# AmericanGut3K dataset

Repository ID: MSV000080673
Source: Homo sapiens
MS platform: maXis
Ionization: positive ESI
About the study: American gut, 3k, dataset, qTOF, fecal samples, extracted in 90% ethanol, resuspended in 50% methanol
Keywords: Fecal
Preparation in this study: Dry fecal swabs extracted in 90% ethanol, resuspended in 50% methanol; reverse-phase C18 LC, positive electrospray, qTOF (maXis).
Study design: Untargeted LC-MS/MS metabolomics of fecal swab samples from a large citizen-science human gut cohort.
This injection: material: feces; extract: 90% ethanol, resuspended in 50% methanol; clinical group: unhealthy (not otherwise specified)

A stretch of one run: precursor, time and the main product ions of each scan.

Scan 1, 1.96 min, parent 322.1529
91.0528 = 5
105.0727 = 5
124.0753 = 11
134.0936 = 5
137.0777 = 4
164.0724 = 22
165.1068 = 5
181.0775 = 5
182.0826 = 30
188.0145 = 6
196.0822 = 5
207.0350 = 6
221.0505 = 6
238.9794 = 5
258.1140 = 5
276.1496 = 7
278.1168 = 6
287.1566 = 7
303.0057 = 7
303.1406 = 100
304.1451 = 7
320.1370 = 5

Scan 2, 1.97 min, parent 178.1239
89.0621 = 8
102.9653 = 6
119.0485 = 18
119.0925 = 6
131.0930 = 10
141.0229 = 6
150.0150 = 6
153.9550 = 7
155.0464 = 5
167.0211 = 10
178.1221 = 100

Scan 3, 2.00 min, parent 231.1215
86.0929 = 6
96.0457 = 6
129.1008 = 10
130.0625 = 9
156.9096 = 7
167.0586 = 6
176.1066 = 5
181.1044 = 8
185.0682 = 6
203.0702 = 7
207.0486 = 9
218.0389 = 8
231.1192 = 100

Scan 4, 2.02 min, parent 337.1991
103.0547 = 11
124.0820 = 9
130.1120 = 8
136.0694 = 8
141.0633 = 8
162.0894 = 8
182.1050 = 100
183.1001 = 11
184.1067 = 7
209.0091 = 8
229.9838 = 10
242.0852 = 8
253.1001 = 15
268.8669 = 8
274.9116 = 10
275.0482 = 8
292.9075 = 9
317.1193 = 27
318.1299 = 11
321.1430 = 9
335.1486 = 9
337.1991 = 24

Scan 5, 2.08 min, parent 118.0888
91.0552 = 6
116.0031 = 9
118.0882 = 100

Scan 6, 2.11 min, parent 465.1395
149.9759 = 6
151.0336 = 8
178.1622 = 6
193.0438 = 7
212.8732 = 7
216.1146 = 6
222.0491 = 6
239.0855 = 8
240.0850 = 6
249.0826 = 6
254.1024 = 6
273.0590 = 6
284.1691 = 6
308.1577 = 8
319.0808 = 7
333.1515 = 6
383.2650 = 7
400.0798 = 8
447.8916 = 7
462.1666 = 6
463.2560 = 6
465.1374 = 100

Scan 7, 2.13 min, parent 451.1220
85.0223 = 8
97.0262 = 7
143.0584 = 10
158.0222 = 9
161.0155 = 7
178.9013 = 7
179.0857 = 7
183.0572 = 7
196.0958 = 7
217.0733 = 8
218.0162 = 7
237.0570 = 7
237.1534 = 8
271.1193 = 7
277.0691 = 9
284.0556 = 8
331.1751 = 18
349.4066 = 8
390.0289 = 9
449.1433 = 8
449.1953 = 9
451.1245 = 100

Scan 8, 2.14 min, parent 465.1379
121.9914 = 8
136.0761 = 7
158.9965 = 5
190.0451 = 7
195.0645 = 8
222.1497 = 6
224.1244 = 5
233.0370 = 6
255.9442 = 6
264.0424 = 7
309.0781 = 6
323.1304 = 6
333.1459 = 8
335.1090 = 8
347.1867 = 9
390.1472 = 5
410.1054 = 5
429.0612 = 9
447.1771 = 5
459.1485 = 6
463.1813 = 9
465.1385 = 100

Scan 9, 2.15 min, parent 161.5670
91.0227 = 7
95.0247 = 11
100.9954 = 7
124.0426 = 10
125.8793 = 9
126.0448 = 57
127.9760 = 6
135.0527 = 12
139.0524 = 100
139.9783 = 8
140.0290 = 11
140.0547 = 10
143.0026 = 6
145.0126 = 9
148.0556 = 37

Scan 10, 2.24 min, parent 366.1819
102.0558 = 7
136.0641 = 9
141.0665 = 8
163.0370 = 8
164.0710 = 6
166.0442 = 6
170.0334 = 7
241.0921 = 7
247.1422 = 7
248.1465 = 6
269.0781 = 8
292.8949 = 9
307.1290 = 8
319.0894 = 7
340.9834 = 7
347.1688 = 100
348.1681 = 15
349.9168 = 6
354.3464 = 8
355.9800 = 7
364.1877 = 13
366.1845 = 37

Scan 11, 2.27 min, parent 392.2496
88.0911 = 10
98.9815 = 11
129.0432 = 8
130.0640 = 10
140.0659 = 12
149.0627 = 15
154.1109 = 10
181.0372 = 9
191.1141 = 10
217.1358 = 8
232.0672 = 15
235.0263 = 16
235.9792 = 9
288.1376 = 9
310.9261 = 9
348.1709 = 9
359.1289 = 11
369.1053 = 9
370.9305 = 8
375.1307 = 10
390.1534 = 18
392.2545 = 100

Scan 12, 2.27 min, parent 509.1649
87.0407 = 6
147.0305 = 5
192.0795 = 6
193.0402 = 5
215.0905 = 6
236.1521 = 7
237.0694 = 6
243.1260 = 9
245.1002 = 5
260.0478 = 5
278.0956 = 5
281.0932 = 6
301.9583 = 5
326.1131 = 5
328.2185 = 5
376.1302 = 5
398.0355 = 8
407.1435 = 6
436.0163 = 6
437.0291 = 5
493.1793 = 6
509.1603 = 100

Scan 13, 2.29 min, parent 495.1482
120.0797 = 5
125.0687 = 5
139.0824 = 5
140.0232 = 6
142.9452 = 7
167.0802 = 4
177.1051 = 4
195.0622 = 5
276.0710 = 6
278.0750 = 5
309.1260 = 4
333.1268 = 4
335.8887 = 4
355.1815 = 4
374.1390 = 5
375.2023 = 6
381.1934 = 5
441.2122 = 5
445.6512 = 5
475.6842 = 5
493.1758 = 6
495.1492 = 100

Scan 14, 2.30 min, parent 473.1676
86.0954 = 9
174.0819 = 9
181.0994 = 10
188.0756 = 8
189.0860 = 9
229.0907 = 8
254.0543 = 13
284.1761 = 9
315.1161 = 11
316.2393 = 12
326.1716 = 8
329.1451 = 10
335.1530 = 10
352.9174 = 9
355.1687 = 9
381.1768 = 11
393.0254 = 10
393.2089 = 100
394.0192 = 9
394.2227 = 25
395.2222 = 16
431.1473 = 9

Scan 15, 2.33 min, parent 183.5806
100.0271 = 5
113.0369 = 6
126.0450 = 13
139.0508 = 18
144.0017 = 6
145.0173 = 5
148.0579 = 23
159.9708 = 15
161.0660 = 100
163.0282 = 14
170.2156 = 6
181.0385 = 25

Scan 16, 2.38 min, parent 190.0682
84.9569 = 2
113.0401 = 4
117.0396 = 3
119.0055 = 2
125.0337 = 2
126.0401 = 8
127.0409 = 2
134.9774 = 2
139.0518 = 20
144.0444 = 3
145.0169 = 3
148.0554 = 10
161.0649 = 21
161.1960 = 2
166.0477 = 3
168.0531 = 2
169.0034 = 2
173.1228 = 3
177.0413 = 2
181.0378 = 7
181.0636 = 3
190.0665 = 100

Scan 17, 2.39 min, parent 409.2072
110.0668 = 3
194.0817 = 2
207.0556 = 3
228.0933 = 3
257.1841 = 3
269.1053 = 2
283.0002 = 2
297.0136 = 2
306.1149 = 2
308.0252 = 2
321.1373 = 2
339.2219 = 3
348.0981 = 2
350.8858 = 2
353.0767 = 2
365.1406 = 3
374.1494 = 2
391.1908 = 20
392.1993 = 7
406.1898 = 2
407.1921 = 19
409.2052 = 100

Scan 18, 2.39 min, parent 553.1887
133.0694 = 10
143.0723 = 9
170.0859 = 10
172.9505 = 9
177.1112 = 7
187.0827 = 7
222.1288 = 9
253.0826 = 8
265.1010 = 9
277.1117 = 8
345.1237 = 8
365.6605 = 7
371.2178 = 10
381.1140 = 8
382.8960 = 12
441.1565 = 7
487.1641 = 8
533.2054 = 8
537.1308 = 8
550.6931 = 9
551.3376 = 10
553.1865 = 100

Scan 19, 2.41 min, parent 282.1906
81.0665 = 3
87.0454 = 3
89.0618 = 10
90.0656 = 5
120.0850 = 3
125.0943 = 3
127.0746 = 3
133.0844 = 22
134.0863 = 3
165.0183 = 2
170.9595 = 3
173.0310 = 3
177.1125 = 24
191.0322 = 5
194.1560 = 3
218.0876 = 4
240.1124 = 4
262.1000 = 3
265.1618 = 8
272.1331 = 5
274.8024 = 2
282.1896 = 100

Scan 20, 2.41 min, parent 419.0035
86.0344 = 7
89.0578 = 7
133.0827 = 9
163.0194 = 10
170.1061 = 8
209.0293 = 8
219.0210 = 6
221.0184 = 7
231.1791 = 7
238.9843 = 8
240.9794 = 8
243.1159 = 6
263.1187 = 7
303.1635 = 7
324.1020 = 7
331.2112 = 7
346.0863 = 7
371.1231 = 7
383.1833 = 9
401.2400 = 14
416.9922 = 9
419.0023 = 100

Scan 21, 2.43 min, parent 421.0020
98.1008 = 6
99.0419 = 5
116.0700 = 5
126.0626 = 5
138.0925 = 6
140.0580 = 6
189.0023 = 7
199.1124 = 6
221.0198 = 9
223.0151 = 9
225.0890 = 6
236.0245 = 5
238.9834 = 11
240.9859 = 9
296.9733 = 7
298.0253 = 8
328.9720 = 6
330.0693 = 5
359.1761 = 6
410.1441 = 7
418.9990 = 74
420.9999 = 100

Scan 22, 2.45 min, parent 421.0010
89.0616 = 9
107.0725 = 10
112.0408 = 9
170.0599 = 11
184.0784 = 9
202.0865 = 9
204.0804 = 10
238.0233 = 9
238.9865 = 26
244.0813 = 9
256.1154 = 10
277.0704 = 11
277.1259 = 11
292.9690 = 10
314.9492 = 9
317.0909 = 11
353.1704 = 12
358.8923 = 12
405.1588 = 12
419.0009 = 66
419.4780 = 13
421.0037 = 100

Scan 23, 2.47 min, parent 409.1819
128.1096 = 2
164.0712 = 1
233.1672 = 1
302.1365 = 1
349.1838 = 4
391.1924 = 2
394.1390 = 1
407.1880 = 32
409.1832 = 100

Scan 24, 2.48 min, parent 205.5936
124.9614 = 4
126.0466 = 7
139.0505 = 24
145.0174 = 16
148.0573 = 16
150.0256 = 6
161.0646 = 68
163.0281 = 26
171.0324 = 5
181.0406 = 5
183.0790 = 100
185.0798 = 6
189.0464 = 11

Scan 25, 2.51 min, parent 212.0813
82.0195 = 3
92.0136 = 2
126.0429 = 5
139.0525 = 9
145.0198 = 3
146.0410 = 4
148.0572 = 7
149.0606 = 2
152.0596 = 5
155.0483 = 2
159.0501 = 3
161.0649 = 35
162.0477 = 2
163.0275 = 4
168.0523 = 3
180.0255 = 2
183.0167 = 2
183.0782 = 41
189.0496 = 2
190.0658 = 3
207.0552 = 4
212.0819 = 100

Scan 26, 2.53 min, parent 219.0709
100.9903 = 5
103.0374 = 3
121.0822 = 3
126.0459 = 7
130.0645 = 7
133.0147 = 5
139.0514 = 17
146.0373 = 6
148.0535 = 14
158.0075 = 6
159.0510 = 22
161.0644 = 17
163.0501 = 5
165.0243 = 5
168.0493 = 5
169.0575 = 8
181.0590 = 5
190.0667 = 13
195.0562 = 6
196.0669 = 5
219.0722 = 100

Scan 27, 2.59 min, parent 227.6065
100.9906 = 6
120.0828 = 6
139.0517 = 36
145.0199 = 17
148.0585 = 16
161.0648 = 40
163.0267 = 46
168.9643 = 5
174.0691 = 9
178.8664 = 6
180.1050 = 10
181.0402 = 7
183.0801 = 56
189.0432 = 7
190.0549 = 6
193.0384 = 5
196.0863 = 5
205.0911 = 100
207.0557 = 46
208.0589 = 10
213.0749 = 6
225.0636 = 8

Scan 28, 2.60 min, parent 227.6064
114.8898 = 4
126.0435 = 12
139.0119 = 5
139.0515 = 19
143.0065 = 4
145.0192 = 25
148.0552 = 13
160.0533 = 5
161.0636 = 52
163.0280 = 41
164.1116 = 5
181.0379 = 14
183.0801 = 32
187.0260 = 5
189.0448 = 23
190.0482 = 4
190.8633 = 5
205.0382 = 5
205.0918 = 100
207.0558 = 53
215.0605 = 5
225.0652 = 12

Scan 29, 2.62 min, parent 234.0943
133.0347 = 2
139.0529 = 4
145.0171 = 4
146.0421 = 5
147.0395 = 7
148.0590 = 7
160.0443 = 3
161.0659 = 34
163.0279 = 6
174.0732 = 6
175.1168 = 2
177.0558 = 5
183.0409 = 3
183.0804 = 39
195.0530 = 4
196.0863 = 3
203.0755 = 6
205.0921 = 20
207.0523 = 7
219.0463 = 4
225.0591 = 3
234.0952 = 100

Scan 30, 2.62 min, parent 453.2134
393.2098 = 11
451.2154 = 100
453.2168 = 6

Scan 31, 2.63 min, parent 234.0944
126.0420 = 5
139.0516 = 12
148.0548 = 5
155.0492 = 3
161.0669 = 18
163.0247 = 7
168.0552 = 13
174.0760 = 11
177.0450 = 9
181.0356 = 6
182.0715 = 3
183.0791 = 21
190.0728 = 3
191.0742 = 4
196.0886 = 6
203.0760 = 9
205.0909 = 23
207.0528 = 10
212.0799 = 4
221.0627 = 4
231.0546 = 3
234.0950 = 100

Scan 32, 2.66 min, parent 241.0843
107.0182 = 7
133.0325 = 11
139.0540 = 13
146.0427 = 7
151.0275 = 9
155.0474 = 16
157.1012 = 6
161.0639 = 12
168.0529 = 34
177.0137 = 10
177.0620 = 6
181.0475 = 10
181.0707 = 9
183.0807 = 14
190.0685 = 15
201.0569 = 8
205.0741 = 8
209.1437 = 7
212.0794 = 36
221.0709 = 7
223.0261 = 6
241.0826 = 100

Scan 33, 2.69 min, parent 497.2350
87.0413 = 1
89.0630 = 1
125.0418 = 1
133.0838 = 1
147.0449 = 1
153.9805 = 1
177.1192 = 1
182.1022 = 1
257.1067 = 1
266.0412 = 1
301.9919 = 1
305.1667 = 1
312.1655 = 1
319.1408 = 1
340.6800 = 1
360.7691 = 1
375.6776 = 1
430.2943 = 1
453.2069 = 1
479.2398 = 1
495.2422 = 4
497.2346 = 100

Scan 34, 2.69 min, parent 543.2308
116.0674 = 4
163.0286 = 8
173.0953 = 4
189.0450 = 6
207.0532 = 11
233.0724 = 12
243.1262 = 4
251.0824 = 19
259.0874 = 8
277.0993 = 20
337.0599 = 4
435.1912 = 5
451.1617 = 6
481.2543 = 9
497.2274 = 100
498.2325 = 29
499.2259 = 5
523.2736 = 27
541.2883 = 50
543.2360 = 8

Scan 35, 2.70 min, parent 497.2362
437.2356 = 14
438.2414 = 4
495.2411 = 100
497.2353 = 40

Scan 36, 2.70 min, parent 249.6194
139.0510 = 25
145.0182 = 23
146.0235 = 5
148.0580 = 6
152.0607 = 7
161.0659 = 52
163.0278 = 18
174.0732 = 22
181.0335 = 12
182.0714 = 6
183.0774 = 30
185.0777 = 5
189.0426 = 41
196.0829 = 11
205.0922 = 54
206.0906 = 6
207.0529 = 60
218.0996 = 6
225.0661 = 14
227.1044 = 100
233.0674 = 14
242.8539 = 5

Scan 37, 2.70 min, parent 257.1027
117.0389 = 19
139.0491 = 21
142.1146 = 30
147.0404 = 24
159.0337 = 18
159.0869 = 54
161.0655 = 36
163.0643 = 21
164.9810 = 18
168.0608 = 17
182.0631 = 60
183.0766 = 59
184.0820 = 21
205.0935 = 50
207.0562 = 45
211.0921 = 29
220.1273 = 22
221.0143 = 35
223.0248 = 21
225.0641 = 43
235.0844 = 26
257.1039 = 100

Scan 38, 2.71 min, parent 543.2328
87.0452 = 5
103.0398 = 13
133.0870 = 6
189.0459 = 10
207.0555 = 10
233.0739 = 10
251.0825 = 10
277.0963 = 20
301.1159 = 7
321.1147 = 5
334.1385 = 7
392.1364 = 7
419.1944 = 8
440.0862 = 6
497.2274 = 100
498.2280 = 40
499.2312 = 10
523.2748 = 9
526.3417 = 6
527.2343 = 7
540.2812 = 9
541.2847 = 71

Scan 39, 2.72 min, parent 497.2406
437.2357 = 12
495.2412 = 100
497.2430 = 7

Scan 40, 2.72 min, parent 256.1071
103.0467 = 3
139.0520 = 7
146.0416 = 11
148.0550 = 4
155.0472 = 6
159.0516 = 3
159.0816 = 3
161.0648 = 24
161.1044 = 3
162.0677 = 3
174.0739 = 7
181.0383 = 4
183.0784 = 18
196.0901 = 4
203.0749 = 7
205.0909 = 17
207.0556 = 6
225.0927 = 5
227.0998 = 6
233.0664 = 6
251.0816 = 5
256.1060 = 100

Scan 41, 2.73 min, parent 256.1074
125.0888 = 3
139.0550 = 8
140.0482 = 4
145.0191 = 7
148.0570 = 8
152.0596 = 6
159.0514 = 5
159.9355 = 3
160.0463 = 7
161.0642 = 23
163.0284 = 12
168.0544 = 11
174.0723 = 8
177.0604 = 4
183.0789 = 19
205.0909 = 19
207.0528 = 4
218.0856 = 4
227.1035 = 16
233.0699 = 5
247.1021 = 4
256.1074 = 100

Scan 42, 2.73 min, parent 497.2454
437.2368 = 12
495.2413 = 100
497.2441 = 6

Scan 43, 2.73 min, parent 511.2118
393.2115 = 5
451.2145 = 15
509.2212 = 100
511.2176 = 19

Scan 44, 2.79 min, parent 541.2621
89.0608 = 1
133.0884 = 1
182.0845 = 2
204.0285 = 1
261.1096 = 1
270.9280 = 1
271.2080 = 1
310.1282 = 1
346.0967 = 1
377.0391 = 1
379.9821 = 1
383.1257 = 1
442.9514 = 1
455.0456 = 1
481.2573 = 2
481.7415 = 1
482.2805 = 2
505.1988 = 1
522.2768 = 1
539.1877 = 2
539.2682 = 16
541.2607 = 100

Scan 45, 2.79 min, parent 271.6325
139.0527 = 6
145.0167 = 11
160.0593 = 4
161.0646 = 21
163.0276 = 19
181.0387 = 8
183.0781 = 15
189.0181 = 4
189.0436 = 13
193.0646 = 4
196.0900 = 7
205.0927 = 14
207.0542 = 51
218.0995 = 14
225.0684 = 4
227.1056 = 26
233.0684 = 23
234.0771 = 6
240.1117 = 5
249.1178 = 100
251.0807 = 41
252.0806 = 4

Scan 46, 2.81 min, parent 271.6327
145.0165 = 25
161.0652 = 17
163.0280 = 22
174.0729 = 16
176.0302 = 5
181.0395 = 16
183.0815 = 23
189.0442 = 18
196.0878 = 12
205.0899 = 34
207.0550 = 44
218.1011 = 17
225.0613 = 5
227.1059 = 61
233.0686 = 23
234.0708 = 6
240.1171 = 12
249.1187 = 100
249.1586 = 7
250.1241 = 6
251.0793 = 55
259.0885 = 7

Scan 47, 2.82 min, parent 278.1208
133.0333 = 5
139.0514 = 9
145.0171 = 4
146.0439 = 8
155.0456 = 9
159.0492 = 4
160.0506 = 7
161.0684 = 19
168.0537 = 11
174.0700 = 3
181.0634 = 8
183.0796 = 14
190.0643 = 5
196.0812 = 12
205.0924 = 6
207.0555 = 8
221.0748 = 5
227.1035 = 20
234.0767 = 3
249.1193 = 10
251.0906 = 4
278.1212 = 100

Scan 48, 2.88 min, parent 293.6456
89.0585 = 16
139.0509 = 12
145.0189 = 17
161.0660 = 18
163.0264 = 16
174.0739 = 10
181.0360 = 8
183.0774 = 22
189.0411 = 20
196.0862 = 9
205.0899 = 19
207.0538 = 30
208.0598 = 13
218.0968 = 17
225.0618 = 9
227.1039 = 13
233.0713 = 30
249.1196 = 51
251.0810 = 77
271.0818 = 11
271.1316 = 100
277.0980 = 51

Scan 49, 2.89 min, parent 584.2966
525.2879 = 67
526.2933 = 18
527.2969 = 3
564.3224 = 3
584.2970 = 100

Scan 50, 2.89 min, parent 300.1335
90.0663 = 4
139.0509 = 4
161.0654 = 11
168.0547 = 22
177.0424 = 5
181.0616 = 6
183.0778 = 5
189.0447 = 5
203.0769 = 9
205.0870 = 5
207.0528 = 7
213.0739 = 4
225.0905 = 8
227.1060 = 10
233.0719 = 5
235.0929 = 7
249.1187 = 10
251.0791 = 8
256.1051 = 5
271.1287 = 7
277.0971 = 4
300.1346 = 100

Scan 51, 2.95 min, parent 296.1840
80.0549 = 12
87.0430 = 11
89.0609 = 100
102.0683 = 16
111.0720 = 5
124.0800 = 14
133.0870 = 81
134.0901 = 5
146.0964 = 4
155.0985 = 18
177.1118 = 34
199.1265 = 9
221.1381 = 5
283.1733 = 10

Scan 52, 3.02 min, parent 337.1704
89.0598 = 20
133.0856 = 17
144.0784 = 8
163.0298 = 2
166.0907 = 11
177.1119 = 9
188.1061 = 6
189.0448 = 4
196.0863 = 4
207.0524 = 5
210.1153 = 4
232.1281 = 2
233.0694 = 5
240.1121 = 2
251.0815 = 5
262.1264 = 2
277.0976 = 2
293.1429 = 3
315.1578 = 8
321.1178 = 2
329.1872 = 7
337.1696 = 100

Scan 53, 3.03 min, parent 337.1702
89.0598 = 28
133.0869 = 14
144.0764 = 7
145.0182 = 2
166.0895 = 14
177.1115 = 6
188.1032 = 11
189.0420 = 4
207.0533 = 5
210.1184 = 2
221.1391 = 4
227.1033 = 2
232.1286 = 3
233.0758 = 3
251.0798 = 4
277.0980 = 4
315.1538 = 4
315.6579 = 3
318.1949 = 4
329.1901 = 6
329.6931 = 4
337.1706 = 100

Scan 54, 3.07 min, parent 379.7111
87.0434 = 13
89.0592 = 100
99.0442 = 20
111.0424 = 18
129.0562 = 23
131.0688 = 17
133.0854 = 55
208.1030 = 18
218.1157 = 13
219.1229 = 14
241.1364 = 14
252.1317 = 42
287.1520 = 16
296.1515 = 20
303.1453 = 14
305.1609 = 17
331.1695 = 16
347.1688 = 16
349.1835 = 29
360.2053 = 46
360.7115 = 17
371.1998 = 77

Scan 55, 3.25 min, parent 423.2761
87.0436 = 11
89.0597 = 100
102.0673 = 8
133.0854 = 82
144.0776 = 8
166.0890 = 8
177.1126 = 42
188.1040 = 8
199.1256 = 19
210.1191 = 10
221.1383 = 23
232.1319 = 9
243.1542 = 15
254.1456 = 10
265.1669 = 12
276.1560 = 8
309.2010 = 8
406.2516 = 57
406.7518 = 25
414.7650 = 18
415.2548 = 12
417.2376 = 28

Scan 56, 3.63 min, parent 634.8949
80.0548 = 9
87.0428 = 10
89.0605 = 100
117.0920 = 11
124.0837 = 11
133.0872 = 99
166.0918 = 9
177.1122 = 53
199.1244 = 10
221.1376 = 25
243.1542 = 28
265.1612 = 14
276.1561 = 6
283.1821 = 6
339.7131 = 7
345.1405 = 6
569.3154 = 6
626.3782 = 6
626.9016 = 9
632.3449 = 7
633.3373 = 18
634.8921 = 16

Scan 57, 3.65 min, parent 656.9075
80.0531 = 7
87.0433 = 21
89.0605 = 100
90.0616 = 9
124.0804 = 9
133.0859 = 87
155.0980 = 9
166.0928 = 10
177.1107 = 57
188.1029 = 15
221.1396 = 33
265.1633 = 7
274.1792 = 8
295.6911 = 9
317.7057 = 7
336.1233 = 39
345.1504 = 9
397.2506 = 8
653.9013 = 8
654.2252 = 8
655.3524 = 11
656.9062 = 21

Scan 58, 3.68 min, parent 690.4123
87.0452 = 26
89.0606 = 99
124.0833 = 13
133.0862 = 98
134.0901 = 11
166.0932 = 10
175.0931 = 9
177.1125 = 36
199.1265 = 11
221.1368 = 25
295.6965 = 11
320.1839 = 10
678.9170 = 66
679.4214 = 51
679.9261 = 9
681.3997 = 22
681.9016 = 17
682.3990 = 16
687.4368 = 100
687.9364 = 85
688.4407 = 42
690.4058 = 44

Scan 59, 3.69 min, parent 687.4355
87.0455 = 9
89.0603 = 78
102.0689 = 7
117.0881 = 8
124.0821 = 11
133.0856 = 34
155.0990 = 14
166.0889 = 10
177.1110 = 37
210.1180 = 7
265.1695 = 8
309.1872 = 10
331.1682 = 6
353.2182 = 8
613.3436 = 6
670.4057 = 7
678.9214 = 43
679.4233 = 17
680.4103 = 8
681.3860 = 15
685.8346 = 7
687.4351 = 100

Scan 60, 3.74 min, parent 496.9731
80.0547 = 11
87.0436 = 16
89.0605 = 100
102.0677 = 23
124.0792 = 30
133.0857 = 98
134.0910 = 12
144.0788 = 11
146.0960 = 21
155.1008 = 33
166.0912 = 16
177.1133 = 68
178.1207 = 7
188.1049 = 22
199.1258 = 26
210.1163 = 16
215.1245 = 11
221.1390 = 34
232.1304 = 7
243.1516 = 13
265.1664 = 15
276.1595 = 9

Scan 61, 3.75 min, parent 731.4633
89.0609 = 91
133.0873 = 100
137.0623 = 21
155.0991 = 23
177.0995 = 24
195.0998 = 24
357.1727 = 29
371.2249 = 25
373.2792 = 61
403.0044 = 29
404.7694 = 22
405.8323 = 21
431.8226 = 22
591.3532 = 26
651.3725 = 34
681.4094 = 20
719.9379 = 23
722.9484 = 86
723.4557 = 38
725.4172 = 22
729.1891 = 23
731.4605 = 82

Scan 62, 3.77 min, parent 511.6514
80.0548 = 5
87.0436 = 6
89.0595 = 59
102.0686 = 10
124.0796 = 8
133.0872 = 83
146.0951 = 7
155.0985 = 10
166.0907 = 12
177.1115 = 41
188.1040 = 9
199.1254 = 9
210.1138 = 6
215.1278 = 100
221.1364 = 13
243.1512 = 10
259.1526 = 11
265.1585 = 5
347.2103 = 6
479.2842 = 14
497.2965 = 13
504.3080 = 7

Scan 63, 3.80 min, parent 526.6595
87.0436 = 10
89.0599 = 100
102.0678 = 18
124.0799 = 17
131.0692 = 9
133.0852 = 72
134.0919 = 8
144.0764 = 12
146.0954 = 21
155.0977 = 25
166.0909 = 15
175.0959 = 11
177.1129 = 67
188.1036 = 30
190.1220 = 11
210.1160 = 8
215.1285 = 15
221.1389 = 22
243.1527 = 10
254.1376 = 9
265.1624 = 13
276.1578 = 11
